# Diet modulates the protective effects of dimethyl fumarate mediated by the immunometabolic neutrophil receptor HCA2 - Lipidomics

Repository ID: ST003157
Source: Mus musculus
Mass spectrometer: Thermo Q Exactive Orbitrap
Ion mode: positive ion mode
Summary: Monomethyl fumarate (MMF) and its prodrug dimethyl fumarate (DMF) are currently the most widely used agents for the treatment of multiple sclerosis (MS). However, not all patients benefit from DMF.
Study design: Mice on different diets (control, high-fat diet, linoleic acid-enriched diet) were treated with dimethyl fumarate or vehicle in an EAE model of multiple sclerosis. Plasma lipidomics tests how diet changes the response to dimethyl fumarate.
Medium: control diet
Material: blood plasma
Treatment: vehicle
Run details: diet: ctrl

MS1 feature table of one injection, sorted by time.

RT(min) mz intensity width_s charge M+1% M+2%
14.49 748.621 4.1e6 27 1 46 13
14.49 591.495 1.9e6 13 1 38 -
14.49 792.631 1.0e6 14 1 49 -
14.49 889.639 8.2e5 17 1 51 -
14.49 756.590 6.1e5 16 1 44 -
14.49 752.640 5.0e5 16 1 52 -
14.49 957.622 3.3e5 14 - - -
14.49 1004.767 2.8e5 19 1 53 -
14.54 577.518 6.3e6 14 1 41 -
14.54 986.720 4.1e6 11 1 65 21
14.54 821.650 3.2e6 23 - - -
14.54 730.574 2.3e6 14 1 43 -
14.54 1147.981 1.8e6 14 1 76 -
14.54 640.623 1.2e6 11 1 40 -
14.54 1484.919 9.9e5 11 - - -
14.54 1008.702 4.2e5 14 - - -
14.54 752.557 4.1e5 14 1 55 -
14.54 1507.903 4.1e5 11 - - -
14.54 685.498 3.6e5 12 - - -
14.54 774.539 3.6e5 14 - - -
14.54 933.714 2.6e5 12 - - -
14.59 612.556 4.0e6 14 1 40 8
14.59 854.660 5.2e5 26 - - -
14.59 313.273 4.1e5 14 - - -
14.59 627.534 3.6e5 12 - - -
14.59 879.958 2.4e5 14 3 145 -
14.63 603.534 1.2e7 14 1 43 10
14.63 638.572 1.1e7 14 1 44 10
14.63 1238.049 4.0e6 11 1 82 -
14.63 667.526 3.5e6 11 1 45 -
14.63 828.587 2.9e6 14 1 61 -
14.63 665.586 2.2e6 14 1 48 -
14.63 339.289 1.9e6 11 1 22 -
14.63 850.570 1.9e6 14 1 53 -
14.63 1173.998 1.2e6 11 - - -
14.63 662.571 8.8e5 14 - - -
14.63 918.557 8.1e5 14 - - -
14.63 986.546 5.6e5 11 - - -
14.63 621.545 5.0e5 11 - - -
14.63 838.592 4.3e5 14 - - -
14.63 719.557 3.5e5 14 - - -
14.73 774.636 8.4e6 23 1 52 12
14.73 1456.202 7.5e6 9 1 90 52
14.73 850.666 6.7e6 29 1 53 -
14.73 802.572 2.3e6 12 1 58 -
14.73 796.618 1.8e6 17 1 56 -
14.73 872.649 1.7e6 14 1 50 -
14.73 824.554 8.5e5 12 - - -
14.73 820.618 4.8e5 18 - - -
14.78 903.652 1.2e7 23 - - -
14.78 846.632 7.8e6 23 1 47 -
14.78 798.636 3.2e6 18 1 32 -
14.78 1593.264 2.9e6 12 1 123 59
14.78 828.642 2.2e6 15 1 54 -
14.78 1643.280 2.2e6 12 1 93 -
14.78 1617.252 1.1e6 12 - - -
14.78 917.670 1.0e6 20 1 58 -
14.78 1638.229 1.0e6 8 - - -
14.78 1343.984 9.7e5 15 2 138 -
14.78 916.677 8.6e5 14 - - -
14.78 893.622 8.3e5 23 - - -
14.78 1107.614 8.2e5 29 - - -
14.78 865.613 4.8e5 26 3 92 -
14.78 906.660 4.5e5 21 - - -
14.78 1053.644 4.4e5 26 - - -
14.83 1242.002 1.0e7 12 2 162 -
14.83 1648.843 5.7e6 12 1 85 -
14.83 1716.327 5.0e6 15 1 127 59
14.83 876.682 5.0e6 18 1 64 16
14.83 1275.996 4.8e6 15 2 147 -
14.83 836.164 3.2e6 15 1 26 -
14.83 851.637 3.2e6 18 1 62 20
14.83 1682.835 3.1e6 12 2 105 -
14.83 1659.308 2.4e6 12 1 93 83
14.83 1637.331 2.4e6 15 1 121 64
14.83 1309.989 2.1e6 15 2 151 -
14.83 795.673 1.9e6 15 1 45 -
14.83 1231.515 1.8e6 12 2 99 -
14.83 1637.850 1.7e6 12 2 169 -
14.83 1635.320 1.2e6 18 1 48 -
14.83 1247.988 1.0e6 12 2 88 -
14.83 1619.278 9.9e5 21 1 116 95
14.83 1691.326 8.9e5 9 - - -
14.83 1284.493 8.9e5 12 2 92 -
14.83 1678.314 8.2e5 9 - - -
14.83 1633.292 8.2e5 18 - - -
14.83 1785.316 7.7e5 15 - - -
14.83 1634.317 7.1e5 18 - - -
14.83 869.655 6.5e5 15 2 144 -
14.83 904.152 6.4e5 18 - - -
14.83 851.273 6.0e5 24 - - -
14.83 1305.978 5.7e5 12 - - -
14.83 825.173 4.1e5 12 - - -
14.83 935.590 3.9e5 30 - - -
14.83 776.556 3.8e5 18 - - -
14.83 988.630 3.3e5 18 - - -
14.87 1506.898 8.5e6 14 1 75 37
14.87 813.786 2.5e6 15 - - -
14.87 962.717 2.1e6 12 1 57 -
14.87 744.625 1.9e6 21 1 56 18
